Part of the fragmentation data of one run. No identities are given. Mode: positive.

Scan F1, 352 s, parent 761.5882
86.096 4
180.084 2
184.073 100
184.165 3
184.197 2
185.079 21
281.237 4
340.289 3
397.095 4
443.219 3
535.350 3
598.559 2
718.490 6
761.585 38

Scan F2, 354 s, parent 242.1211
44.977 3
63.983 3
87.043 8
93.057 17
93.083 6
106.063 100
106.125 3
107.007 7
132.916 3
136.086 3
150.036 6
178.072 19
187.160 3
212.020 2

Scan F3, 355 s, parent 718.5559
57.071 4
67.057 5
95.076 4
184.072 67
237.223 3
299.258 3
339.299 3
435.067 3
454.285 3
478.322 5
538.574 3
577.516 100
578.526 7
718.565 56

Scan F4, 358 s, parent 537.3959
44.050 3
202.169 2
253.244 2
254.247 6
271.271 3
279.012 1
281.297 19
282.281 65
299.305 24
309.314 2
310.312 4
327.332 4
369.197 1
537.394 100

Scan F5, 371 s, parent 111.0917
56.051 77
56.087 7
65.039 13
70.975 8
81.044 100
81.073 14
88.981 7
96.065 81
96.101 15
111.089 53

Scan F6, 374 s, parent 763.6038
60.078 1
86.095 1
184.071 100
184.981 1
185.076 15
233.230 2
247.122 2
763.602 25

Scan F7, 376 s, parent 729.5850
59.061 100
59.087 17
81.073 6
93.068 11
95.086 21
247.229 7
308.289 7
339.290 86
340.289 59
365.273 10
390.269 16
391.281 25
588.557 15
697.199 7

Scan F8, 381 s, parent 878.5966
146.976 5
220.032 6
274.082 5
605.550 64
606.581 6
751.490 8
810.592 100
810.720 10
810.933 7
811.566 5
811.629 5
824.588 22
825.553 5
878.589 14

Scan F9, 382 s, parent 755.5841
57.034 17
113.127 23
146.106 6
204.034 6
204.185 6
338.265 9
340.283 6
365.311 6
391.274 13
613.537 9
613.616 5
614.555 100
615.542 5
737.682 6

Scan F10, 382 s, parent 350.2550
56.045 7
87.061 87
87.104 5
91.023 13
115.057 26
115.092 100
117.074 47
118.859 16
143.052 10
143.094 39
154.980 5
171.115 58
229.922 7
257.217 5

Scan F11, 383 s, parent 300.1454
43.000 3
45.033 7
69.066 3
71.093 5
106.066 100
106.116 8
106.136 4
130.077 3
208.049 2
252.074 3
282.139 15
282.228 2
283.296 3
300.144 97

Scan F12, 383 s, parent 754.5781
75.045 88
129.058 18
141.166 19
185.128 18
241.188 29
241.250 19
343.917 15
391.313 48
414.838 36
416.297 20
416.364 27
576.553 24
592.565 27
613.548 100

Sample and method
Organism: Mus musculus
Method: Q-TOF positive mode, MS/MS, CSH column
Dataset: Metabolomics Workbench ST000321 - GNPS - Effects of LGG on current drinkers gut metabolism
